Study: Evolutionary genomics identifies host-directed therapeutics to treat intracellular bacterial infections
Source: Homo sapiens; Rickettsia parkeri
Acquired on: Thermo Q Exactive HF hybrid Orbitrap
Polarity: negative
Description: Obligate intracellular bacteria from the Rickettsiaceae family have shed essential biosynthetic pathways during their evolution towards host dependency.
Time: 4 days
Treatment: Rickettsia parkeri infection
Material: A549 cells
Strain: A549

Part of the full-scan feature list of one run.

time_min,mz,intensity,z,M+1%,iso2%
12.09,311.2058,2.4e5,-,-,-
12.09,874.7076,2.1e5,-,-,-
12.10,419.3199,1.4e6,-,-,-
12.10,1133.9075,7.0e5,1,94,43
12.10,1064.8877,4.2e5,1,76,-
12.10,849.6331,3.3e5,1,69,-
12.10,528.4508,1.7e5,-,-,-
12.11,596.5464,2.4e5,-,-,-
12.11,481.3314,2.3e5,-,-,-
12.11,680.5560,2.3e5,-,-,-
12.11,1038.8722,2.2e5,1,68,-
12.11,1283.9370,2.1e5,-,-,-
12.12,393.2850,8.4e5,-,-,-
12.12,233.1544,5.9e5,1,17,-
12.12,587.5083,3.6e5,-,-,-
12.12,369.3009,2.5e5,-,-,-
12.12,397.3322,2.3e5,-,-,-
12.12,623.4894,2.1e5,-,-,-
12.12,951.6474,2.0e5,1,64,-
12.12,1032.8835,1.4e6,1,79,36
12.12,227.2012,7.6e5,-,-,-
12.12,1031.8811,6.2e5,-,-,-
12.12,1005.8639,4.0e5,1,95,89
12.12,368.3615,2.6e5,-,-,-
12.12,708.5282,2.1e5,-,-,-
12.13,352.2130,1.0e6,-,-,-
12.13,339.3267,3.4e5,-,-,-
12.13,682.5712,2.1e5,-,-,-
12.13,271.2279,2.0e5,-,-,-
12.13,223.0279,2.0e5,-,-,-
12.14,297.2434,6.6e5,-,-,-
12.14,1084.9129,6.1e5,1,67,-
12.14,301.7892,3.2e5,-,-,-
12.14,367.3581,8.8e5,-,-,-
12.14,1223.9154,4.1e5,1,56,29
12.14,1110.9284,3.3e5,1,72,-
12.14,672.4167,2.2e5,-,-,-
12.14,677.5371,2.1e5,-,-,-
12.14,1282.9354,1.9e5,-,-,-
12.14,1164.8999,1.8e5,-,-,-
12.15,1059.8312,5.9e5,1,100,49
12.15,516.4063,4.1e5,1,38,-
12.15,338.1974,3.4e5,-,-,-
12.15,235.1211,2.8e5,-,-,-
12.15,1099.8801,2.0e5,-,-,-
12.15,1338.0006,1.8e5,-,-,-
12.15,1296.9512,1.8e5,-,-,-
12.16,279.2330,1.4e6,-,-,-
12.16,1076.8513,4.3e5,-,-,-
12.16,706.5578,2.3e5,-,-,-
12.16,1077.8356,2.3e5,1,47,-
12.16,1093.9220,1.9e5,-,-,-
12.16,993.6941,1.8e5,1,63,-
12.16,1072.9143,1.8e5,1,70,-
12.17,1013.8205,5.7e5,1,79,49
12.17,1262.0106,3.1e5,1,91,52
12.17,269.2123,2.9e5,-,-,-
12.17,443.2835,2.3e5,-,-,-
12.17,1029.8407,1.8e5,-,-,-
12.17,1205.9509,4.9e5,-,-,-
12.17,226.0539,4.2e5,-,-,-
12.17,1163.8964,2.1e5,-,-,-
12.17,561.3041,2.0e5,-,-,-
12.18,623.5739,5.7e5,-,-,-
12.18,1207.9487,2.8e5,-,-,-
12.18,283.2568,2.7e5,-,-,-
12.18,245.8945,2.5e5,-,-,-
12.18,1092.9185,2.4e5,-,-,-
12.18,251.2014,1.9e5,-,-,-
12.19,243.8991,5.3e5,-,-,-
12.19,475.4067,4.7e5,-,-,-
12.19,1066.9017,4.1e5,1,86,-
12.19,337.2055,3.4e5,-,-,-
12.19,1112.9441,2.9e5,1,78,-
12.20,1086.9291,7.5e5,1,71,-
12.20,269.2486,7.2e5,-,-,-
12.20,309.2800,4.5e5,-,-,-
12.20,280.2363,3.0e5,-,-,-
12.20,654.5405,2.9e5,-,-,-
12.20,533.4223,2.8e5,-,-,-
12.20,622.4775,2.5e5,-,-,-
12.20,1060.9134,1.0e6,1,75,26
12.20,531.4696,7.9e5,-,-,-
12.20,277.1808,5.4e5,-,-,-
12.20,1034.8993,5.3e5,1,76,-
12.20,1120.8836,2.4e5,-,-,-
12.20,652.5248,2.4e5,-,-,-
12.20,1295.9518,2.2e5,-,-,-
12.20,257.2393,2.0e5,-,-,-
12.20,1040.8851,1.9e5,1,68,-
12.21,1102.8804,1.0e6,1,58,31
12.21,241.2171,7.8e5,-,-,-
12.21,239.2014,2.6e5,-,-,-
12.21,274.1813,2.0e5,-,-,-
12.21,1191.9267,2.0e5,-,-,-
12.21,588.5114,1.9e5,-,-,-
12.21,425.3638,1.8e5,-,-,-
12.21,225.1856,1.8e5,-,-,-
12.22,311.2956,4.0e5,-,-,-
12.22,277.2172,2.2e5,-,-,-
12.22,485.2792,1.8e5,-,-,-
12.22,621.4748,4.6e5,-,-,-
12.22,1018.9028,2.4e5,1,77,-
12.23,292.1919,7.2e5,1,25,-
12.23,1206.9521,4.3e5,-,-,-
12.23,1145.9252,2.2e5,-,-,-
12.23,1336.9969,1.9e5,-,-,-
12.23,1069.9225,1.7e5,1,101,-
12.24,1101.8781,1.1e6,-,-,-
12.24,651.5217,5.0e5,-,-,-
12.24,1114.9607,4.5e5,1,73,-
12.24,1119.8874,4.2e5,-,-,-
12.24,1294.9489,3.1e5,-,-,-
12.24,295.2277,2.8e5,-,-,-
12.24,1140.9748,2.4e5,1,85,-
12.24,1094.9320,2.3e5,1,75,-
12.24,225.9262,2.2e5,-,-,-
12.24,1192.9293,2.0e5,-,-,-
12.24,1486.2296,1.9e5,-,-,-
12.24,1093.8522,1.9e5,1,69,-
12.24,1233.9725,1.8e5,-,-,-
12.25,1055.8677,8.0e5,-,-,-
12.25,267.2330,6.0e5,-,-,-
12.25,395.3893,5.3e5,-,-,-
12.25,1249.0012,3.9e5,-,-,-
12.25,1088.9438,2.6e5,1,106,-
12.25,1265.9096,2.4e5,1,83,77
12.25,1098.8780,2.2e5,-,-,-
12.25,1058.8758,2.1e5,-,-,-
12.25,353.3425,1.9e5,-,-,-
12.25,1004.7828,1.8e5,-,-,-
12.25,394.1509,1.8e5,-,-,-
12.25,625.5057,3.5e5,1,48,-
12.26,1247.9284,2.1e5,-,-,-
12.26,1206.8829,1.7e5,-,-,-
12.27,350.1255,4.0e5,-,-,-
12.27,1247.9971,3.5e5,-,-,-
12.27,1249.9993,2.4e5,-,-,-
12.27,341.9659,2.0e5,-,-,-
12.27,1234.9747,1.8e5,1,57,-
12.28,1307.9574,2.1e5,1,107,-
12.28,1430.1651,5.2e5,-,-,-
12.28,703.5530,2.4e5,-,-,-
12.28,1143.9246,1.8e5,1,90,-
12.29,221.1543,6.6e5,1,22,-
12.29,459.3272,6.3e5,1,37,-
12.29,1142.9908,2.8e5,1,78,-
12.29,1358.2139,2.5e5,1,124,-
12.29,1189.9367,2.0e5,-,-,-
12.29,1348.1855,1.9e5,1,111,-
12.29,1372.2291,1.8e5,1,117,-
12.30,1375.2054,3.3e5,1,121,56
12.30,1309.9613,2.2e5,-,-,-
12.31,1401.1334,1.9e5,-,-,-
12.32,1388.1141,3.8e5,1,91,-
12.32,705.5672,2.4e5,-,-,-
12.32,1251.9662,2.3e5,-,-,-
12.32,1552.3026,2.2e5,-,-,-
12.33,1318.0765,2.6e5,-,-,-
12.33,1443.1781,2.6e5,1,72,-
12.33,1248.9308,2.2e5,-,-,-
12.33,1405.0801,1.8e5,-,-,-
12.33,1371.1380,8.0e5,-,-,-
12.33,353.2158,3.6e5,-,-,-
12.33,1319.0504,2.9e5,-,-,-
12.34,1444.2707,3.6e5,1,49,-
12.34,1256.0480,3.3e5,1,101,-
12.34,373.1980,2.9e5,-,-,-
12.34,1426.2794,2.5e5,1,136,-
12.34,1440.2938,2.0e5,-,-,-
12.35,1328.0881,6.0e5,1,88,-
12.35,1432.1686,4.1e5,-,-,-
12.35,1316.0759,3.7e5,-,-,-
12.35,1373.1398,3.2e5,-,-,-
12.35,1331.0926,2.1e5,-,-,-
12.35,1442.1754,2.0e5,-,-,-
12.36,1370.1353,6.7e5,-,-,-
12.36,1390.1169,3.0e5,-,-,-
12.36,1320.0459,2.8e5,1,67,-
12.36,1187.9338,2.8e5,1,84,-
12.36,310.2024,9.4e5,-,-,-
12.36,242.1760,4.2e5,-,-,-
12.37,1317.0780,3.5e5,-,-,-
12.38,1372.1390,5.2e5,-,-,-
12.38,323.1866,2.4e5,-,-,-
12.38,1406.1022,2.3e5,-,-,-
12.39,1330.0913,3.9e5,-,-,-
12.39,301.7918,2.3e5,-,-,-
12.40,1431.1676,5.4e5,-,-,-
12.40,1229.9793,2.1e5,1,119,-
12.40,1553.3045,1.9e5,1,79,-
12.41,293.1430,2.5e5,-,-,-
12.41,1392.0886,2.5e5,-,-,-
12.42,1434.1358,3.9e5,-,-,-
12.42,1407.1088,2.2e5,1,101,-
12.42,417.2107,2.1e5,-,-,-
12.43,313.1645,4.2e5,-,-,-
12.43,397.1491,2.0e5,-,-,-
12.43,1391.0941,2.5e5,-,-,-
12.43,1417.1440,1.8e5,-,-,-
